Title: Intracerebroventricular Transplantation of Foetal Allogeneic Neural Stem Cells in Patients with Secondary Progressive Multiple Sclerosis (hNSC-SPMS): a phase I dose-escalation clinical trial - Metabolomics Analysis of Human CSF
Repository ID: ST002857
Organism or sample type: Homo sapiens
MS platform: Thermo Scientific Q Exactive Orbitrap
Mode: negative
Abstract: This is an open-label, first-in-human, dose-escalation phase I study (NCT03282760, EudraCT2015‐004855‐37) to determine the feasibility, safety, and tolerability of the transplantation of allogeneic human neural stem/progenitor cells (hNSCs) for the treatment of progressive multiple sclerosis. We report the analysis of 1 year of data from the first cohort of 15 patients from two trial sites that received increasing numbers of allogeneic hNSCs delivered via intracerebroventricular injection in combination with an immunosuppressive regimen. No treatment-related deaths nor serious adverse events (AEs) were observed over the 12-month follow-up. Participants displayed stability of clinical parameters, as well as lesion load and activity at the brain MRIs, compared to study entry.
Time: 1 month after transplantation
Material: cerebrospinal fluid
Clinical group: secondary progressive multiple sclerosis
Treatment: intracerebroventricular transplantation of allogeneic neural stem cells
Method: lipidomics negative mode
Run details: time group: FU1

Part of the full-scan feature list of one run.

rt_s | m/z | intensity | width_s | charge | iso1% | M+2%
105 | 268.1666 | 1.1e4 | 6 | - | - | -
105 | 245.1403 | 8.6e3 | 4 | - | - | -
105 | 583.2567 | 1.3e4 | 4 | - | - | -
105 | 387.0974 | 1.1e4 | 9 | - | - | -
106 | 286.0645 | 5.6e4 | 4 | - | - | -
106 | 239.4445 | 5.1e4 | 4 | - | - | -
106 | 238.6724 | 4.6e4 | 4 | - | - | -
106 | 169.0161 | 2.3e4 | 6 | - | - | -
106 | 299.6200 | 2.1e4 | 3 | - | - | -
106 | 298.5394 | 1.7e4 | 3 | - | - | -
106 | 284.1700 | 1.6e4 | 27 | - | - | -
106 | 210.0296 | 1.3e4 | 5 | - | - | -
106 | 143.9903 | 9.5e3 | 3 | - | - | -
106 | 281.1067 | 9.2e3 | 6 | - | - | -
106 | 581.1036 | 8.2e3 | 5 | - | - | -
106 | 139.0752 | 7.6e3 | 3 | - | - | -
106 | 209.0667 | 5.3e4 | 17 | - | - | -
106 | 168.0188 | 3.5e4 | 5 | - | - | -
106 | 177.0773 | 3.5e4 | 6 | - | - | -
106 | 416.0196 | 2.0e4 | 4 | - | - | -
106 | 152.9670 | 1.6e4 | 12 | - | - | -
106 | 523.0816 | 1.5e4 | 16 | - | - | -
106 | 238.8917 | 1.4e4 | 16 | - | - | -
106 | 193.1088 | 1.3e4 | 11 | - | - | -
106 | 321.0626 | 1.2e4 | 4 | - | - | -
106 | 671.1002 | 1.1e4 | 4 | - | - | -
106 | 463.0758 | 1.1e4 | 3 | - | - | -
106 | 367.0555 | 9.9e3 | 4 | - | - | -
106 | 276.1715 | 9.9e3 | 10 | - | - | -
106 | 173.0923 | 8.9e3 | 6 | - | - | -
107 | 224.0321 | 1.0e5 | 6 | - | - | -
107 | 287.0622 | 3.9e4 | 5 | - | - | -
107 | 218.0933 | 1.4e4 | 13 | - | - | -
107 | 524.1358 | 1.3e4 | 10 | - | - | -
107 | 272.0572 | 1.2e4 | 4 | - | - | -
107 | 571.1112 | 9.9e3 | 12 | - | - | -
107 | 168.1133 | 9.2e3 | 3 | - | - | -
107 | 162.0187 | 1.1e4 | 3 | - | - | -
107 | 179.1181 | 1.0e4 | 6 | - | - | -
107 | 400.9990 | 1.0e4 | 4 | - | - | -
108 | 229.1092 | 1.7e4 | 36 | - | - | -
108 | 313.1767 | 1.2e4 | 11 | - | - | -
108 | 308.1976 | 1.0e4 | 4 | - | - | -
108 | 238.1446 | 9.0e3 | 2 | - | - | -
108 | 238.9898 | 1.5e4 | 26 | - | - | -
108 | 227.0288 | 1.2e4 | 12 | - | - | -
108 | 160.0969 | 9.4e3 | 4 | - | - | -
109 | 208.0974 | 1.1e4 | 4 | - | - | -
109 | 135.0441 | 8.4e3 | 5 | - | - | -
109 | 376.9878 | 1.2e4 | 8 | - | - | -
109 | 375.1815 | 9.0e3 | 3 | - | - | -
109 | 134.0347 | 8.2e3 | 3 | - | - | -
109 | 228.1141 | 6.7e3 | 2 | - | - | -
109 | 377.0039 | 7.3e4 | 5 | 1 | 26 | 26
109 | 304.9646 | 1.7e4 | 4 | - | - | -
109 | 144.0556 | 1.1e4 | 11 | - | - | -
109 | 174.9538 | 9.3e3 | 3 | - | - | -
109 | 146.0236 | 8.8e3 | 4 | - | - | -
110 | 253.0751 | 1.9e4 | 18 | - | - | -
110 | 360.0166 | 1.1e4 | 7 | - | - | -
110 | 179.0559 | 1.1e4 | 10 | - | - | -
110 | 293.1799 | 5.3e4 | 6 | - | - | -
110 | 445.2002 | 1.3e4 | 8 | - | - | -
110 | 451.0405 | 1.2e4 | 5 | - | - | -
110 | 222.9768 | 1.0e4 | 2 | - | - | -
111 | 243.1351 | 1.1e4 | 10 | - | - | -
111 | 232.1555 | 8.6e3 | 12 | - | - | -
111 | 179.0930 | 1.5e4 | 27 | - | - | -
111 | 206.1180 | 9.2e3 | 9 | - | - | -
111 | 191.1071 | 8.1e3 | 3 | - | - | -
111 | 429.3008 | 1.9e4 | 5 | - | - | -
111 | 327.1807 | 1.6e4 | 5 | - | - | -
111 | 267.1355 | 1.5e4 | 32 | - | - | -
111 | 254.1509 | 1.1e4 | 10 | - | - | -
111 | 130.0861 | 9.7e3 | 3 | - | - | -
111 | 261.1456 | 9.5e3 | 2 | - | - | -
111 | 273.1359 | 9.3e3 | 5 | - | - | -
112 | 333.1385 | 2.8e4 | 9 | - | - | -
112 | 235.1089 | 1.3e4 | 8 | - | - | -
112 | 168.1133 | 9.6e3 | 7 | - | - | -
112 | 287.1518 | 1.1e4 | 7 | - | - | -
112 | 295.2283 | 8.8e3 | 10 | - | - | -
112 | 270.1543 | 8.7e3 | 4 | - | - | -
112 | 156.9799 | 8.6e3 | 3 | - | - | -
113 | 277.1842 | 8.3e4 | 17 | - | - | -
113 | 302.0055 | 2.7e4 | 6 | - | - | -
113 | 239.2012 | 9.1e3 | 3 | - | - | -
113 | 231.1135 | 8.7e3 | 3 | - | - | -
113 | 351.0520 | 1.9e4 | 15 | - | - | -
113 | 305.2160 | 1.5e4 | 7 | - | - | -
113 | 186.1573 | 9.8e3 | 9 | - | - | -
113 | 567.2965 | 8.5e3 | 3 | - | - | -
114 | 303.0029 | 1.8e4 | 11 | - | - | -
114 | 333.2282 | 1.3e4 | 3 | - | - | -
114 | 194.9810 | 1.2e4 | 3 | - | - | -
114 | 285.0268 | 1.1e4 | 3 | - | - | -
114 | 287.9944 | 1.1e4 | 7 | - | - | -
114 | 187.0968 | 9.6e3 | 5 | - | - | -
114 | 257.1756 | 9.5e3 | 6 | - | - | -
114 | 276.1715 | 9.0e3 | 5 | - | - | -
